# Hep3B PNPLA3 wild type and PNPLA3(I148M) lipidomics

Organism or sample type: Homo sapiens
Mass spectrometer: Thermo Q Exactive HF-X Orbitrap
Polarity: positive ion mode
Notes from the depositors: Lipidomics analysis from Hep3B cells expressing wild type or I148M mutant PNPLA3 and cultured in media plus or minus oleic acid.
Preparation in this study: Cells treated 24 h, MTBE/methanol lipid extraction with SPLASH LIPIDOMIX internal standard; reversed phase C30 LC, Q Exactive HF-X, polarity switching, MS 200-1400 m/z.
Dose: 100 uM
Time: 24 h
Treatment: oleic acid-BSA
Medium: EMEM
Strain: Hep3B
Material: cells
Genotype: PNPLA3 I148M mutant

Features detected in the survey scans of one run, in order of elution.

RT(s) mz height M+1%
721 1656.115 1.1e6 86
721 1582.176 6.1e5 90
721 564.506 5.1e5 -
721 788.598 5.0e5 -
722 930.606 1.5e6 45
722 674.510 6.2e5 -
722 629.505 5.1e5 -
723 818.567 3.9e6 53
723 1534.085 1.6e6 95
723 1553.133 9.7e5 68
723 653.550 9.7e5 -
723 913.573 7.3e5 -
723 738.646 6.8e5 -
723 849.558 5.6e5 -
724 1578.143 1.0e6 95
724 214.477 9.6e5 -
724 708.553 7.1e5 -
724 832.582 7.0e6 51
724 627.534 6.2e6 46
724 793.593 4.7e6 -
724 790.536 3.9e6 48
724 810.531 1.2e6 -
724 1560.098 1.1e6 102
724 651.534 1.0e6 -
724 766.344 8.3e5 -
724 778.901 7.4e5 -
724 1564.123 6.6e5 -
724 703.655 6.1e5 -
724 1503.121 5.8e5 -
725 589.519 2.9e6 46
725 1540.129 1.7e6 91
725 1498.083 1.3e6 82
725 632.524 8.8e5 -
725 848.554 8.0e5 -
725 659.513 5.9e5 -
725 759.698 5.3e5 -
726 822.600 7.5e6 53
726 686.201 6.9e5 -
726 601.471 5.5e5 -
727 692.558 2.9e6 47
727 214.472 1.1e6 -
727 752.520 9.2e5 -
727 1565.131 7.0e5 -
727 816.622 6.5e5 -
727 730.682 6.2e5 -
728 713.655 2.9e6 60
728 1522.082 1.1e6 108
728 512.415 9.4e5 -
728 583.509 8.5e5 -
728 282.279 8.4e5 -
728 1313.106 7.5e5 70
728 582.509 7.2e5 -
728 1502.111 6.4e5 -
728 452.394 5.8e5 -
729 576.475 2.7e6 37
729 1332.079 9.9e5 71
730 613.519 3.9e6 43
730 502.498 3.3e6 33
730 1076.031 1.3e6 74
730 1526.112 9.6e5 -
730 1306.063 8.7e5 -
730 1344.080 7.5e5 37
730 1370.092 7.0e5 -
730 609.524 5.7e5 -
730 1509.070 4.9e5 -
731 264.268 3.0e6 22
731 582.556 2.6e6 44
731 687.631 1.3e6 -
731 772.519 1.2e6 -
731 784.518 8.6e5 -
731 1124.977 9.1e5 79
731 674.510 5.7e5 -
732 700.606 6.0e5 -
733 657.593 1.3e6 -
733 1078.725 8.6e5 -
733 864.575 8.5e5 -
733 526.519 6.2e5 -
733 631.557 4.9e5 -
734 591.534 2.1e6 50
734 802.561 1.5e6 60
734 704.631 5.9e5 -
735 838.558 4.7e6 44
735 918.606 4.3e6 53
735 641.550 4.0e6 45
735 719.606 2.5e6 56
735 658.510 1.6e6 -
735 901.579 1.3e6 60
735 540.447 1.2e6 -
735 587.464 9.4e5 -
735 693.686 9.3e5 -
735 708.551 7.4e5 43
735 848.618 6.4e5 -
736 836.544 2.6e6 45
736 886.632 2.3e6 61
736 658.540 1.3e6 36
736 707.605 1.3e6 49
736 663.495 9.8e5 39
737 628.499 9.8e5 -
738 742.574 1.8e6 41
738 667.613 1.7e6 -
738 584.473 1.1e6 -
738 644.494 1.0e6 -
738 757.692 5.8e5 -
738 681.650 5.3e6 -
738 570.457 1.7e6 -
738 702.651 1.2e6 -
738 684.611 9.1e5 -
738 666.601 9.1e5 -
738 833.653 7.7e5 49
739 665.655 2.2e6 45
739 723.602 2.0e6 56
739 572.524 1.4e6 33
739 600.468 1.0e6 -
739 707.490 6.1e5 42
739 695.645 5.9e5 -
739 735.633 4.9e5 39
740 745.656 2.3e6 55
740 274.274 1.7e6 -
740 844.584 1.5e6 61
740 313.321 6.8e5 -
740 438.379 6.5e5 -
740 468.389 5.9e5 -
740 730.683 4.9e5 -
741 682.653 2.5e6 -
741 703.625 2.1e6 -
741 614.484 1.8e6 34
741 683.608 1.8e6 -
741 729.661 1.6e6 34
741 482.405 1.4e6 -
741 556.441 1.0e6 -
741 718.646 1.0e6 56
741 821.584 8.6e5 -
741 810.688 5.4e5 -
741 613.479 5.4e5 -
742 665.598 1.5e6 -
742 496.421 9.7e5 30
742 700.527 7.7e5 44
742 725.688 5.0e5 -
743 577.519 1.8e6 -
743 668.617 1.1e6 -
743 571.461 7.2e5 -
743 704.555 7.2e5 -
744 658.596 6.6e5 -
744 271.151 5.0e5 -
745 586.517 1.5e6 36
745 699.604 9.8e5 -
745 801.609 7.0e5 -
745 817.591 5.7e5 -
746 578.522 7.8e5 -
746 683.657 7.4e5 -
746 632.525 5.5e5 -
747 718.574 6.4e6 46
747 858.597 2.8e6 63
747 603.534 2.1e6 -
747 882.598 1.5e6 59
747 821.625 5.4e5 -
747 856.582 3.8e6 45
747 744.589 2.4e6 50
747 780.590 2.2e6 51
747 778.607 1.4e6 -
748 932.622 3.9e6 46
748 757.620 3.8e6 49
748 655.565 2.9e6 45
748 772.526 2.5e6 -
748 564.535 2.3e6 37
748 546.524 2.1e6 -
748 828.575 1.0e6 -
749 740.420 2.9e6 -
749 728.787 2.8e6 -
749 718.538 2.1e6 30
749 1570.174 2.0e6 96
749 227.070 1.2e6 -
749 653.550 1.1e6 -
750 1596.188 3.4e6 -
750 798.540 2.9e6 -
750 1594.179 2.2e6 88
750 1518.144 1.5e6 -
750 1569.165 1.1e6 -
751 629.550 4.7e6 -
751 1519.148 2.6e6 -
751 1542.144 2.1e6 125
751 1491.182 1.9e6 -
752 760.185 3.5e6 59
752 771.573 2.2e6 -
753 906.605 5.7e6 56
753 1529.136 3.4e6 83
753 1649.156 2.1e6 118
753 302.789 2.0e6 -
753 1555.144 4.5e6 -
753 214.472 4.3e6 -
753 1531.652 4.3e6 41
753 1151.865 2.8e6 89
753 1544.152 2.1e6 -
753 779.558 1.9e6 133
754 755.477 5.3e6 -
754 767.774 5.1e6 -
755 760.205 4.4e6 -
755 1900.956 3.9e6 -
756 1528.130 2.6e6 -
756 772.075 2.3e6 -
